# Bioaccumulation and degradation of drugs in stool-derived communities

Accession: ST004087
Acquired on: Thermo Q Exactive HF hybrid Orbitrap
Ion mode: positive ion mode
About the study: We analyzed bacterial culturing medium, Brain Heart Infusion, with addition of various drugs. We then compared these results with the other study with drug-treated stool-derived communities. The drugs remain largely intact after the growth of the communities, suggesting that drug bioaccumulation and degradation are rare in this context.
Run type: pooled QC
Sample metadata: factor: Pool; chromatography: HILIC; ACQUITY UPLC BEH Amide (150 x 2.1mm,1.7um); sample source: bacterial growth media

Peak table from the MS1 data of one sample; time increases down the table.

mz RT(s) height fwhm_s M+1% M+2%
399.2354 152 6.7e5 3 - -
132.0034 152 5.9e5 3 - -
274.0276 152 5.1e5 2 - -
523.2119 152 4.6e5 2 - -
306.0754 152 3.1e5 2 - -
146.1176 152 4.4e6 3 7 -
236.0717 152 1.5e6 3 12 -
369.0624 152 1.2e6 2 - -
345.1011 152 6.7e5 3 - -
206.0401 152 6.5e5 2 - -
519.1864 152 6.0e5 2 - -
218.1517 152 4.8e5 4 - -
165.0136 152 4.8e5 4 - -
541.1679 152 3.8e5 2 - -
413.0884 152 3.1e5 2 - -
377.9763 152 2.3e6 2 - -
301.0749 152 2.3e6 2 - -
180.0744 152 1.5e6 2 - -
445.9637 152 1.4e6 2 - -
216.0221 152 1.4e6 2 - -
513.9513 152 8.8e5 2 - -
313.0749 152 8.2e5 2 - -
104.0760 152 7.0e5 3 - -
437.0498 152 6.1e5 2 - -
363.9969 152 5.8e5 2 - -
381.0624 152 5.5e5 2 - -
581.9384 152 5.0e5 2 - -
589.1466 152 4.6e5 2 - -
434.2456 152 4.5e5 4 - -
331.0854 152 4.5e5 2 - -
338.1189 152 4.4e5 2 - -
233.0874 153 4.7e6 2 7 -
148.0346 153 2.9e6 2 - -
228.0220 153 2.5e6 2 - -
296.0095 153 1.8e6 2 - -
499.1778 153 1.6e6 2 - -
255.1317 153 1.4e6 4 - -
279.1340 153 1.3e6 4 - -
521.1599 153 8.4e5 3 - -
376.1871 153 7.9e5 5 - -
284.0097 153 6.2e5 2 - -
275.0615 153 5.9e5 2 - -
263.0980 153 5.5e5 3 - -
338.1693 153 5.5e5 3 - -
340.1847 153 5.2e5 3 - -
424.2168 153 4.8e5 4 - -
80.0500 153 4.6e5 4 - -
265.0593 153 3.6e5 2 - -
513.2322 153 3.4e5 2 - -
475.2226 153 2.8e6 3 19 -
311.0592 153 1.7e6 2 - -
497.2046 153 1.6e6 4 21 -
530.2337 153 1.6e6 2 29 -
229.1548 153 1.4e6 3 - -
318.2024 153 1.1e6 2 - -
316.1869 153 9.8e5 3 - -
249.0848 153 9.6e5 3 - -
393.0259 153 9.3e5 2 - -
277.1137 153 9.2e5 3 - -
491.2504 153 9.0e5 3 32 -
380.1431 153 8.9e5 3 - -
274.1762 153 8.7e5 3 - -
225.0348 153 8.3e5 3 - -
372.1768 153 7.5e5 3 - -
402.2349 153 7.2e5 4 - -
271.0403 153 7.0e5 2 - -
173.0922 153 6.9e5 4 - -
382.1954 153 6.8e5 2 - -
296.1582 153 6.7e5 4 - -
523.2009 153 6.3e5 2 - -
379.0467 153 6.2e5 2 - -
215.0405 153 5.9e5 2 - -
330.1401 153 5.8e5 3 - -
536.2694 153 5.8e5 2 - -
398.1275 153 5.7e5 2 - -
552.2151 153 5.7e5 2 - -
467.1753 153 5.6e5 4 - -
374.2287 153 5.4e5 2 - -
358.1974 153 5.1e5 4 - -
394.1587 153 5.1e5 4 - -
384.1126 153 5.0e5 4 - -
143.1180 153 4.7e5 3 - -
318.1484 153 4.6e5 2 - -
375.1875 153 4.4e5 2 - -
299.0593 153 3.9e5 2 - -
373.1591 153 3.8e5 3 - -
304.1244 153 3.7e5 3 - -
528.3032 153 3.6e5 2 - -
192.0245 153 3.5e5 2 - -
290.1092 153 3.2e5 3 - -
451.1803 153 3.2e5 2 - -
69.0340 154 3.3e6 2 - -
184.0945 154 2.7e6 2 - -
247.0803 154 2.3e6 4 - -
227.1027 154 2.1e6 3 - -
325.0384 154 2.1e6 2 - -
221.0956 154 2.1e6 3 - -
167.0816 154 1.9e6 3 - -
199.1078 154 1.9e6 3 - -
358.1610 154 1.6e6 3 - -
360.2131 154 1.4e6 2 - -
272.1607 154 1.3e6 3 - -
84.0812 154 1.3e6 4 - -
514.2873 154 1.2e6 2 - -
626.2798 154 1.1e6 3 36 -
501.2192 154 1.1e6 2 - -
126.0220 154 8.7e5 2 - -
445.1930 154 8.3e5 3 - -
245.1497 154 7.3e5 5 - -
153.0660 154 7.2e5 4 - -
326.1692 154 6.3e5 6 - -
418.1456 154 5.6e5 2 - -
383.2290 154 5.0e5 2 - -
328.1505 154 4.5e5 3 - -
348.1591 154 4.4e5 4 - -
597.2885 154 4.2e5 2 - -
344.1456 154 3.8e5 2 - -
163.1097 154 3.8e5 2 - -
273.1446 154 3.7e5 7 - -
429.1982 154 3.6e5 2 - -
440.1277 154 3.3e5 2 - -
393.2113 154 3.1e5 4 - -
604.2978 154 4.2e6 3 31 -
354.0772 154 2.7e6 2 11 -
100.0760 154 2.1e6 3 - -
205.0684 154 2.0e6 2 - -
303.0565 154 1.9e6 2 - -
101.0600 154 1.9e6 3 - -
571.2720 154 1.0e6 2 - -
138.0526 154 9.8e5 2 - -
231.0976 154 8.5e5 3 - -
68.0500 154 8.1e5 2 - -
105.0679 154 7.7e5 3 - -
209.0922 154 7.7e5 4 - -
186.0874 154 7.3e5 3 - -
593.2546 154 6.7e5 3 - -
71.0690 154 5.6e5 2 - -
243.0775 154 5.5e5 4 - -
244.0929 154 4.9e5 3 - -
650.3117 154 4.8e5 3 - -
546.2595 154 3.8e5 2 - -
288.1068 154 4.7e6 2 - -
433.2425 154 1.9e6 5 - -
274.0912 154 1.6e6 2 - -
277.0900 154 1.2e6 2 - -
128.0708 154 1.0e6 9 - -
628.3298 154 8.4e5 3 - -
431.1885 154 7.1e5 2 - -
553.3345 154 6.7e5 4 - -
518.2459 154 6.6e5 3 - -
244.0796 154 6.0e5 2 - -
197.0533 154 5.7e5 3 - -
405.2123 154 5.3e5 2 - -
370.1412 154 4.4e5 3 - -
340.1304 154 3.9e5 3 - -
225.0983 155 4.0e6 2 - -
312.1531 155 2.8e6 2 - -
316.1368 155 2.8e6 4 - -
229.1184 155 2.1e6 3 - -
371.2290 155 1.7e6 3 15 -
327.1164 155 1.7e6 2 - -
365.1798 155 1.3e6 3 - -
379.1952 155 9.5e5 2 - -
326.1822 155 8.2e5 3 - -
381.2113 155 7.7e5 2 - -
275.1005 155 7.4e5 2 - -
395.2634 155 7.2e5 1 - -
499.2195 155 6.8e5 2 - -
212.0918 155 4.9e5 4 - -
395.1903 155 3.8e5 2 - -
389.2400 155 3.7e5 3 - -
252.1093 155 4.5e6 4 - -
706.3746 155 4.1e6 2 30 -
253.1185 155 3.8e6 2 14 -
356.1453 155 3.3e6 2 15 -
282.1426 155 2.4e6 8 - -
325.1484 155 2.0e6 2 - -
295.1289 155 2.0e6 2 - -
281.0744 155 2.0e6 2 - -
329.1821 155 2.0e6 5 - -
607.3064 155 1.9e6 2 23 -
148.0969 155 1.7e6 3 - -
354.1644 155 1.6e6 2 - -
342.1640 155 1.3e6 2 - -
330.1297 155 1.2e6 2 - -
276.1443 155 1.2e6 3 - -
378.1272 155 1.1e6 2 - -
452.2483 155 9.6e5 2 - -
463.2167 155 9.4e5 2 - -
557.8188 155 9.3e5 2 83 -
291.1552 155 8.6e5 4 - -
472.2047 155 8.4e5 2 - -
359.2292 155 8.4e5 4 - -
421.2557 155 8.2e5 1 - -
334.1975 155 7.9e5 6 - -
198.0974 155 7.8e5 3 - -
218.1137 155 7.8e5 2 - -
510.2332 155 7.8e5 2 - -
561.2857 155 7.7e5 2 - -
369.1384 155 6.8e5 2 - -
368.1801 155 6.6e5 4 - -
111.5895 155 6.5e5 2 - -
339.1646 155 6.3e5 2 - -
347.1565 155 5.9e5 2 - -
324.1553 155 5.8e5 3 - -
291.1745 155 5.7e5 6 - -
281.1132 155 5.6e5 2 - -
174.0873 155 5.1e5 5 - -
462.2331 155 5.0e5 2 - -
647.3877 155 4.5e5 2 - -
353.1803 155 3.6e5 9 - -
315.1552 155 3.5e5 3 - -
380.1816 155 3.5e5 2 - -
88.0761 155 3.5e5 8 - -
422.2007 155 3.5e5 3 - -
173.1286 155 3.3e5 8 - -
775.4036 155 3.1e5 2 - -
668.3618 156 4.7e6 2 39 10
585.3246 156 4.4e6 3 33 -
144.1020 156 4.2e6 2 - -
320.1818 156 4.0e6 4 - -
488.2512 156 3.4e6 3 29 -
207.0799 156 2.9e6 2 - -
303.1663 156 2.7e6 2 - -
346.1976 156 2.6e6 2 - -
690.3439 156 2.4e6 2 33 -
728.3053 156 2.0e6 2 40 -
251.1063 156 2.0e6 2 - -
310.1762 156 1.7e6 2 - -
330.1662 156 1.2e6 2 - -
213.1235 156 1.0e6 5 - -
430.2663 156 8.0e5 2 - -
479.2980 156 7.7e5 2 - -
470.3340 156 7.6e5 2 - -
342.2137 156 7.1e5 2 - -
542.2459 156 6.6e5 2 - -
365.1924 156 6.4e5 2 - -
417.2345 156 5.1e5 10 - -
677.3983 156 4.9e5 2 - -
375.2240 156 4.8e5 4 - -
229.1293 156 4.4e5 2 - -
180.0867 156 4.0e5 2 - -
419.2436 156 3.7e5 2 - -
242.1500 156 3.6e5 5 - -
329.2186 156 3.5e5 2 - -
254.1612 156 3.5e5 5 - -
401.2394 156 3.4e5 3 - -
367.1954 156 3.2e5 4 - -
437.2148 156 4.3e6 2 18 8
79.0217 156 4.2e6 7 - -
134.0813 156 2.9e6 2 - -
345.2134 156 1.6e6 2 - -
664.3279 156 1.4e6 2 45 -
391.1975 156 1.2e6 2 - -
102.0553 156 1.2e6 2 - -
471.1889 156 1.1e6 2 - -
776.3460 156 8.9e5 2 32 -
337.1608 156 8.1e5 2 - -
366.1649 156 7.3e5 2 - -
447.2599 156 7.2e5 2 73 -
395.2030 156 6.4e5 3 - -
429.2343 156 5.0e5 3 - -
527.3189 156 4.9e5 2 - -
227.1392 156 4.7e5 2 - -
316.1270 156 4.6e5 2 - -
739.4352 156 4.0e5 2 - -
449.2067 156 4.7e6 3 21 -
294.1449 156 3.8e6 2 - -
129.1024 156 2.8e6 3 - -
454.2664 156 2.2e6 3 25 -
197.0896 156 2.0e6 2 - -
190.1074 156 1.3e6 4 - -
148.0427 156 1.2e6 2 - -
604.3193 156 7.8e5 3 - -
157.0972 156 7.3e5 3 - -
368.2296 156 7.1e5 4 - -
240.1343 156 5.0e5 2 - -
377.1923 156 4.1e5 3 - -
284.1606 156 3.5e5 3 - -
245.0770 157 4.3e6 2 - -
283.1271 157 3.1e6 4 12 -
127.0504 157 2.7e6 2 - -
387.2715 157 2.3e6 2 12 -
401.2873 157 2.2e6 5 - -
304.1868 157 2.1e6 3 11 -
578.2492 157 1.9e6 2 - -
385.2198 157 1.9e6 2 - -
302.1712 157 1.6e6 3 - -
373.2085 157 1.1e6 6 - -
366.1777 157 7.6e5 2 - -
447.2443 157 7.5e5 3 - -
594.3247 157 7.3e5 2 - -
776.4253 157 5.4e5 2 99 -
298.1376 157 5.3e5 5 - -
288.1187 157 4.9e5 3 - -
310.1400 157 4.7e5 2 - -
405.1801 157 4.6e5 2 - -
568.2731 157 4.6e5 2 - -
188.1050 157 4.0e5 2 - -
471.2197 157 3.9e5 2 - -
459.2449 157 3.5e5 4 - -
399.2239 157 3.1e5 2 - -
217.0821 157 3.6e6 2 9 -
169.0973 157 3.4e6 2 10 -
351.1764 157 2.1e6 4 17 -
258.1450 157 1.8e6 2 - -
336.1590 157 1.1e6 2 - -
506.2987 157 9.3e5 4 32 -
355.1978 157 8.7e5 2 - -
477.2196 157 8.6e5 1 - -
285.1447 157 8.5e5 4 - -
632.3228 157 7.7e5 2 - -
112.0998 157 6.9e5 2 - -
152.0707 157 6.4e5 2 - -
520.2979 157 6.2e5 3 - -
409.1822 157 6.1e5 2 - -
65.2854 157 6.0e5 3 - -
446.2614 157 5.5e5 3 - -
513.3034 157 5.4e5 4 - -
122.0814 157 5.1e5 2 - -
65.2865 157 4.7e5 3 - -
314.1349 157 4.6e5 2 - -
501.2928 157 4.2e5 2 - -
663.3835 157 3.7e5 2 - -
785.4398 157 3.5e5 2 - -
303.1454 158 4.2e6 2 - -
856.4420 158 3.7e6 2 44 13
312.1112 158 2.3e6 5 12 -
603.3140 158 2.3e6 4 - -
247.1405 158 2.2e6 2 - -
407.2291 158 1.5e6 3 24 -
763.9138 158 1.2e6 4 97 -
408.1982 158 7.3e5 4 - -
878.4233 158 7.2e5 2 - -
256.1293 158 6.2e5 2 - -
413.2397 158 6.1e5 4 - -
321.1853 158 5.9e5 6 - -
484.3248 158 5.7e5 7 - -
534.2587 158 4.8e5 2 - -
272.1353 158 4.5e5 2 - -
382.2449 158 4.0e5 2 - -
498.2923 158 3.6e5 2 - -
821.3855 158 3.2e5 2 - -
290.1712 158 4.1e6 5 - -
279.1375 158 3.8e6 2 - -
277.0855 158 3.5e6 2 - -
578.2856 158 2.7e6 2 28 -
280.0907 158 1.1e6 2 - -
761.4366 158 9.0e5 3 97 -
393.2496 158 7.8e5 2 - -
265.1221 158 6.9e5 2 - -
145.0973 158 5.5e5 3 - -
329.1458 158 5.2e5 4 - -
600.2676 158 4.9e5 2 - -
280.1297 158 4.7e5 3 - -
444.2096 158 4.6e5 2 - -
331.1612 158 4.4e5 2 - -
288.1669 158 3.5e5 2 - -
81.0175 158 3.1e5 12 - -
504.2463 159 1.6e6 3 31 -
337.6794 159 1.4e6 3 - -
239.1504 159 1.1e6 3 - -
201.1235 159 8.1e5 5 - -
341.1824 159 7.7e5 2 - -
74.9269 159 7.4e5 3 - -
849.4310 159 6.1e5 2 - -
400.1982 159 5.3e5 2 - -
466.2071 159 5.1e5 3 - -
342.1558 159 4.8e5 2 - -
276.1193 159 4.8e5 2 - -
241.0819 159 4.6e5 2 - -
535.2514 159 4.6e5 2 - -
228.0981 159 4.5e5 2 - -
74.9282 159 4.1e5 3 - -
204.0869 159 3.7e5 2 - -
168.5851 159 3.6e5 2 - -
246.1565 159 3.4e5 2 - -
237.0905 159 3.5e6 2 - -
347.1565 159 1.7e6 2 - -
194.1653 159 1.1e6 2 - -
84.0812 159 1.1e6 4 - -
433.1936 159 9.2e5 2 - -
198.0736 159 8.5e5 2 - -
259.1290 159 8.4e5 4 - -
447.2278 159 8.2e5 3 - -
171.0766 159 7.4e5 3 - -
216.0980 159 7.4e5 2 - -
147.0765 159 6.1e5 4 - -
65.0395 159 4.9e5 2 - -
519.3143 159 4.8e5 2 - -
114.1029 159 4.3e5 3 - -
211.1055 159 4.1e5 2 - -
65.0405 159 4.1e5 2 - -
712.3072 159 3.8e5 2 - -
107.0611 159 3.7e5 2 - -
440.2508 159 4.1e6 2 23 -
276.1556 159 3.7e6 5 13 -
239.1028 159 3.5e6 4 16 -
112.0760 159 2.3e6 2 - -
158.0813 159 2.1e6 2 - -
